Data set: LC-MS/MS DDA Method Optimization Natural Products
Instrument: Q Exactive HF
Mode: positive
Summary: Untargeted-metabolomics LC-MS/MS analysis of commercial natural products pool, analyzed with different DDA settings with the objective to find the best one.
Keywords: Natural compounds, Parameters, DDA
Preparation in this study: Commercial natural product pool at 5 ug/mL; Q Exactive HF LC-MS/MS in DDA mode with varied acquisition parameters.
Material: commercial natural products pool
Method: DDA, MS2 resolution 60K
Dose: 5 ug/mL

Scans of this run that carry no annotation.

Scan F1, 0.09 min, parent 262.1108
Big peaks: 91.0578,239.0948
Mid-size peaks: 73.0474,221.0843
Small peaks: 220.2510

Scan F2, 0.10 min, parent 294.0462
Big peaks: 269.0145
Mid-size peaks: 271.0302,284.0253,285.0094,294.0463
Small peaks: 53.9578,97.9393,152.8627,193.8601,195.7910,211.8617,239.0949,243.8766,252.9825,266.0151,266.9987,268.9783,270.9936,287.0247

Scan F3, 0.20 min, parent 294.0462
Big peaks: 269.0146
Mid-size peaks: 271.0303,285.0095,294.0459
Small peaks: 55.9125,103.8889,124.0076,124.9178,173.9757,176.8727,176.9105,229.0013,239.0950,252.7327,252.9832,266.0149,266.9991,267.1374,268.9784,283.0299,284.0257,287.0256

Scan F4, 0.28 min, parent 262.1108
Big peaks: 239.0949
Mid-size peaks: 73.0474,91.0578
Small peaks: 221.0844,224.2161

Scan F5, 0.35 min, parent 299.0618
Big peaks: 299.0616
Mid-size peaks: 221.7410,283.0303
Small peaks: 54.0220,60.9892,64.9339,185.2048,243.9131,261.7413

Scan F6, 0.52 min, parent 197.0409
Big peaks: 174.0248,192.0353,197.0408
Small peaks: 156.0141,179.0302

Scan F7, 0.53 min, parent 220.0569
Big peaks: 174.0248,197.0408
Mid-size peaks: 192.0353,215.0513
Small peaks: 156.0142,179.0301,191.9894,220.0568

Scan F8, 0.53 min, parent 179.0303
Big peaks: 174.0248
Small peaks: 133.0347,151.0452,156.0142,156.0506,174.0612

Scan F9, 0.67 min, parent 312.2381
Big peaks: 74.0970
Small peaks: 57.0706,61.0114,252.9223,252.9298,303.3315

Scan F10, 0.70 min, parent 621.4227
Big peaks: 74.0970,183.1623
Mid-size peaks: 185.1593
Small peaks: 147.1856

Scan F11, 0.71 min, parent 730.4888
Big peaks: 74.0970,183.1623
Mid-size peaks: 147.1856,185.1593
Small peaks: 218.1098,218.1162,292.2281,294.2250,401.2937

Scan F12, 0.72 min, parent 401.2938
Big peaks: 74.0970
Mid-size peaks: 183.1622
Small peaks: 61.0113,147.1856,305.0749

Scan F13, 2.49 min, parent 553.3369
Big peaks: 74.0970
Mid-size peaks: 327.2011,400.2903
Small peaks: 89.1257,113.0088,128.9277,130.8585,133.0859,139.8665,224.2197,263.8287,303.3298,378.9051,431.3171,473.2023,474.1555

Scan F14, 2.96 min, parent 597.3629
Big peaks: 74.0970
Mid-size peaks: 371.2273,444.3168
Small peaks: 57.0706,74.0693,81.0480,159.1510,169.9619,200.9498,221.9747,237.9901,303.3340

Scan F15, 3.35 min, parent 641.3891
Big peaks: 74.0970
Mid-size peaks: 415.2534
Small peaks: 57.0706,89.0602,303.3302,488.3429

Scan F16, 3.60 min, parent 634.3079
Big peaks: 481.2618
Mid-size peaks: 303.3269
Small peaks: 55.0528,85.9644,98.9598,103.9250,152.0890,157.9833,175.0928,231.2865,283.8360,285.8024,301.9621,387.8383,396.1129,483.3428,496.9713,514.9285,515.1833,519.4581,526.0308,610.6711

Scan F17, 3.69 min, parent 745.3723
Big peaks: 355.2013
Mid-size peaks: 144.0808,212.1281

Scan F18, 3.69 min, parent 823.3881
Big peaks: 355.2014
Mid-size peaks: 144.0808,212.1281

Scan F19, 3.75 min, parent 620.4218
Big peaks: 74.0970
Mid-size peaks: 219.2470,219.2534,303.3237,303.3331,495.2408
Small peaks: 89.0600,114.0883,118.0294,172.1268,275.0968,301.8018,358.8315,432.3329,436.3605,444.3001,518.5663,519.8203

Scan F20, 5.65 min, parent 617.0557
Big peaks: 353.0131,381.0081
Mid-size peaks: 307.0078,335.0028,337.0181,362.9974
Small peaks: 219.7787,219.7854,319.0079,366.9922

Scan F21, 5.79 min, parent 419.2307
Big peaks: 74.0970
Mid-size peaks: 57.0706,71.0861,85.1017,149.0234
Small peaks: 224.2384,224.2444,303.3277,346.1416

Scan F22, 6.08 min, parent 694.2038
Big peaks: 386.0293
Mid-size peaks: 303.3312,329.0108
Small peaks: 54.0285,71.8863,138.0526,251.1367,303.1682,325.0130,331.1626,349.1738,374.1680,376.1837,384.0320,543.0530,651.1599

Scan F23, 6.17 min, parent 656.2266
Big peaks: 303.0312,348.0527
Mid-size peaks: 181.1335,206.0601,207.0679,222.1152,277.0157,287.9840,291.1702,301.0157,305.0105,357.0417,385.0366,428.0788
Small peaks: 70.0657,83.0497,207.0916,209.1285,211.1441,221.1073,224.0944,259.9892

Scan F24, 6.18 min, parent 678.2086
Big peaks: 370.0347
Mid-size peaks: 376.1842,635.1660,678.2084
Small peaks: 138.0526,251.1365,279.1316,303.1678,326.9926,331.1627,348.1893,360.1530,369.0408,374.1687,397.0345

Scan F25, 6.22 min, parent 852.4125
Big peaks: 852.4128
Mid-size peaks: 218.0154,218.0218,303.3260
Small peaks: 85.0891,104.9990,120.8980,132.1404,149.9721,165.8613,180.8557,183.8661,209.1879,262.8659,320.8597,349.8443,354.8244,464.6953,478.8379,492.1695,580.3098,848.3322

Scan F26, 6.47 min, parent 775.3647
Big peaks: 775.3630
Mid-size peaks: 405.2103,664.2948
Small peaks: 56.0727,58.9981,109.0650,125.9123,136.8468,207.8052,224.2219,224.2571,248.1373,294.1424,382.4313,474.2320,508.2041,518.7283,618.2888

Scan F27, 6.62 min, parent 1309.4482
Big peaks: 291.1702,301.0333,303.0313,383.0388,385.0364
Mid-size peaks: 181.1335,207.0679,209.1284,299.0178,301.0166,346.0547,348.0528,355.0439,357.0419,426.0807,428.0788,636.2177,638.2158
Small peaks: 221.1071,222.1152,341.0469,384.0421

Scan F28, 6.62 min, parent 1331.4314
Big peaks: 368.0367,370.0346
Mid-size peaks: 376.1841,633.1678,635.1660,676.2103,678.2084
Small peaks: 138.0526,251.1366,279.1316,324.9944,326.9927,331.1630,348.1891,360.1523,369.0406,374.1685,375.1760,536.1157,538.1131,634.1716,677.2133

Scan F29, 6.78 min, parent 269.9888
Big peaks: 118.0415,153.0181,170.0210
Mid-size peaks: 62.9918,103.9310,105.1160,113.0378,116.1165,116.9934,124.0155,143.0039,152.0104,160.9494,186.8481,205.7869,207.8815,224.2153,224.2211,243.8519

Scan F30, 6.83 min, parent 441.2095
Big peaks: 441.2093
Mid-size peaks: 217.9286,217.9351,381.1331
Small peaks: 90.8602,97.9324,138.1142,164.0464,187.9731,203.0066,213.9012,217.9238,224.2064,235.0551,264.9922,303.3304,320.3854,341.1017,347.1667,353.1380,369.1528,413.1582

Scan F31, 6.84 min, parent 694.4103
Big peaks: 121.0888,280.1696,694.4100
Mid-size peaks: 217.8567,217.8630,303.3311,428.2587,429.2658
Small peaks: 51.0757,54.0263,65.9760,105.1357,105.8867,124.8360,134.0967,166.8713,312.9825,331.8036,332.8792,419.5082,456.9352,681.1938

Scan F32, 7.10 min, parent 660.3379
Big peaks: 74.0970
Mid-size peaks: 57.0706,216.9043
Small peaks: 216.9107,303.3312

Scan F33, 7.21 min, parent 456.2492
Big peaks: 74.0970
Mid-size peaks: 57.0706,303.3282
Small peaks: 52.9531,71.9292,71.9335,100.9366,230.9027,300.2612,355.9238,362.6837,384.9363,404.8181,407.9878

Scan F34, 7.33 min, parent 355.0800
Big peaks: 242.9546,355.0796
Mid-size peaks: 62.9824,91.0579,198.9649
Small peaks: 66.0134,71.0751,115.0917,117.0464,132.9874,152.8581,159.9982,197.9374,227.8457,233.0372,248.1581,258.9013,260.2236,285.0097,303.3227,303.3329,308.8995

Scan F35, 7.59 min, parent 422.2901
Big peaks: 74.0970
Mid-size peaks: 303.3222,303.3332
Small peaks: 57.0706,101.0600,109.9895,143.0912,143.8272,145.8259,174.1123,209.1004,211.1731,236.1071,422.2870

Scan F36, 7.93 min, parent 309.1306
Big peaks: 309.1308
Mid-size peaks: 59.0498
Small peaks: 56.0239,86.8915,90.9771,93.0703,117.9033,175.9619,183.1162,239.8501,242.8244,245.1448,257.8764,303.3246,303.3328

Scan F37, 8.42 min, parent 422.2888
Big peaks: 422.2877
Mid-size peaks: 74.0970,363.2504
Small peaks: 57.0705,61.0919,69.8791,80.0687,143.1727,150.9389,159.9982,174.1129,183.2372,214.2098,217.7999,224.2131,224.2216,224.2533,229.9743,290.9899,305.7704,320.2737,343.0467

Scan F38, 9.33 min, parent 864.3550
Big peaks: 727.3423
Mid-size peaks: 294.1419,391.1951,584.2842,630.2894,728.3458
Small peaks: 160.0346,317.1582,363.1633,413.1764,460.2159,474.1995,513.2468,541.2423,749.3243

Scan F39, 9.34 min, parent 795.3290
Big peaks: 727.3422
Mid-size peaks: 391.1949,584.2839,630.2893
Small peaks: 160.0346,205.0947,248.1366,294.1423,363.1637,413.1769,460.2163,474.1996,513.2476,541.2421,749.3245

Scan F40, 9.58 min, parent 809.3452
Big peaks: 741.3580
Mid-size peaks: 405.2107,474.2000,584.2843,630.2896
Small peaks: 174.0502,205.0948,294.1424,303.3281,363.1636,427.1928,474.2316,513.2473,541.2421,763.3402

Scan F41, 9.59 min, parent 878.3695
Big peaks: 741.3584
Mid-size peaks: 221.1966,405.2109,474.2002,584.2836,630.2892,742.3600
Small peaks: 205.0949,248.1368,294.1420,363.1647,427.1929,474.2324,496.2141,513.2469,541.2421,763.3387

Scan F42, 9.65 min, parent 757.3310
Big peaks: 757.3307
Mid-size peaks: 90.9771,158.9641,226.9513,303.3248,421.1845,646.2623
Small peaks: 93.0702,164.9438,202.9389,224.9871,232.1097,272.0552,450.2933,458.7147,564.6565,588.7712,600.2580,608.2139,634.2484,676.2673,701.1693

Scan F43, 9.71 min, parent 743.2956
Big peaks: 220.0996,301.0156,345.0054
Mid-size peaks: 74.0970,219.1758,326.9949,363.0163,442.0580
Small peaks: 54.8987,90.1214,119.9434,180.1583,219.1819,225.9011,236.0946,259.1201,303.3292,344.0114,544.6505,586.2979,627.5188

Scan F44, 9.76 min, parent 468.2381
Big peaks: 74.0970
Mid-size peaks: 57.0706,218.0513
Small peaks: 54.9212,69.9118,74.9098,81.0381,89.0603,102.9515,118.9641,141.0699,158.1300,218.0412,218.0450,231.1410,235.9401,250.8275,303.3251,330.7234

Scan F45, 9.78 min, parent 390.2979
Big peaks: 390.2978
Mid-size peaks: 74.0970
Small peaks: 51.0097,56.9411,58.0320,58.9012,123.0977,137.0806,155.0985,159.9981,204.8936,242.0035,260.9182,263.7289,303.3287,380.1614

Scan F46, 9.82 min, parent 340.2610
Big peaks: 74.0970
Mid-size peaks: 57.0705,98.9845
Small peaks: 155.0467

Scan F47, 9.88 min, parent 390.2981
Big peaks: 390.2978
Mid-size peaks: 74.0971
Small peaks: 61.9428,75.0337,106.0968,159.9979,172.8182,176.0946,179.9602,220.7529,252.7371,303.3301,303.9892,354.7672,383.3147,386.0206,387.0836

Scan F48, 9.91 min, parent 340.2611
Big peaks: 74.0970
Mid-size peaks: 98.9846
Small peaks: 57.0706,62.0219,98.0081,123.1607,135.1802,155.0465,210.1917,245.8584,303.2321

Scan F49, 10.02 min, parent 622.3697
Big peaks: 74.0970
Mid-size peaks: 57.0706,136.0396,164.0343,224.2511
Small peaks: 79.8818,122.0748,123.1563,155.9068,171.1878,183.1381,219.0765,247.0711,276.1712,277.2151,470.8040,499.3117,617.0176

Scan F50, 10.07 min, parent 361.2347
Big peaks: 333.1119,361.2346
Mid-size peaks: 303.0652,318.0885,346.0833
Small peaks: 62.9824,218.1803,290.0934,301.0857,305.1170,315.1013,329.0807,331.0598

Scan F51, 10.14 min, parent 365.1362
Big peaks: 365.1357
Mid-size peaks: 159.9980,220.2666,303.3288
Small peaks: 58.0139,89.9477,164.9024,173.1234,180.1929,227.9820,234.2979,243.0992,248.8100,278.0581,304.2357

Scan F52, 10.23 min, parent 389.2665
Big peaks: 389.2661
Mid-size peaks: 184.8890,218.0303
Small peaks: 60.0666,67.0548,117.1128,117.9739,124.0903,136.1557,148.1765,185.8889,218.0353,241.2679,245.7508,252.8766,256.2260,303.3310,312.9760,351.0415,353.3587,378.7718,387.7405

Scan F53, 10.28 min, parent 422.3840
Big peaks: 74.0970
Mid-size peaks: 57.0706
Small peaks: 54.9481,58.8948,88.0107,90.9771,140.9085,157.8480,159.9979,180.8105,189.7903,195.8493,219.9457,243.1962,243.9833,303.3230,303.3320,315.8802,324.1346,375.0096,384.8000,386.2664

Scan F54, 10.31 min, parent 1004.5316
Big peaks: 936.5441
Mid-size peaks: 174.0502,213.0373,214.0450,397.2349,409.2347,429.2611,636.3119
Small peaks: 202.0450,209.0421,320.1104,345.2036,381.2399,419.2166,427.2454,441.2612,451.2428,453.2246,574.3114,596.3193,607.3964,618.3016

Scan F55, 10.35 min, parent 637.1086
Big peaks: 637.1082
Mid-size peaks: 216.8495,216.8559
Small peaks: 50.0431,54.9507,66.0688,89.1020,121.9831,121.9858,127.0828,129.9948,159.9979,174.0502,195.1949,213.0375,216.8457,303.3311,443.1142,448.3695,468.9099,472.7630,503.2246

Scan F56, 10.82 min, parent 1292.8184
Big peaks: 1224.8303
Mid-size peaks: 1084.7456,1112.7416,1134.7233
Small peaks: 136.0903,216.9240,303.3283,575.3889,646.4245,1196.8348,1206.8180

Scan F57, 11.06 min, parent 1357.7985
Big peaks: 679.4024
Mid-size peaks: 447.2715,661.3918
Small peaks: 465.2822,487.3028,567.3653

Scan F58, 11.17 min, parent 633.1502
Big peaks: 633.1498
Mid-size peaks: 74.0970,224.2718
Small peaks: 60.9072,86.9358,146.9219,151.8619,158.0997,175.0560,179.2268,218.1738,227.0399,276.2295,291.0715,296.9802,298.9893,303.3297,348.2424,382.3811,431.9569,445.9471,619.3906

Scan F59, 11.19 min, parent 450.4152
Big peaks: 74.0970
Mid-size peaks: 57.0706,217.8888
Small peaks: 303.3254

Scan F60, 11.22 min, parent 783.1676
Big peaks: 783.1671
Mid-size peaks: 74.0970,87.0922,222.8781
Small peaks: 55.9757,87.0175,102.9334,105.0198,130.9256,133.9576,227.9340,244.1921,254.0611,303.3309,317.0090,328.1035,338.1420,389.8618,499.1443,600.6932

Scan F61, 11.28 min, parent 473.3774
Big peaks: 74.0970
Mid-size peaks: 57.0706,218.7762,218.7829,303.3271
Small peaks: 52.9158,52.9907,56.0138,57.0789,68.8850,91.0188,111.9592,118.9693,126.0191,175.8170,236.0506,378.2500,390.0637

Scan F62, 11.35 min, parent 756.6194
Big peaks: 74.0970
Mid-size peaks: 57.0706,224.2424
Small peaks: 58.0696,58.9314,60.0815,111.9681,164.9872,242.9825,254.9805,292.3593,589.4580,676.2758

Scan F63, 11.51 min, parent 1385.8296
Big peaks: 693.4173
Mid-size peaks: 461.2868,675.4072
Small peaks: 479.2975,501.3182,581.3808,657.3969
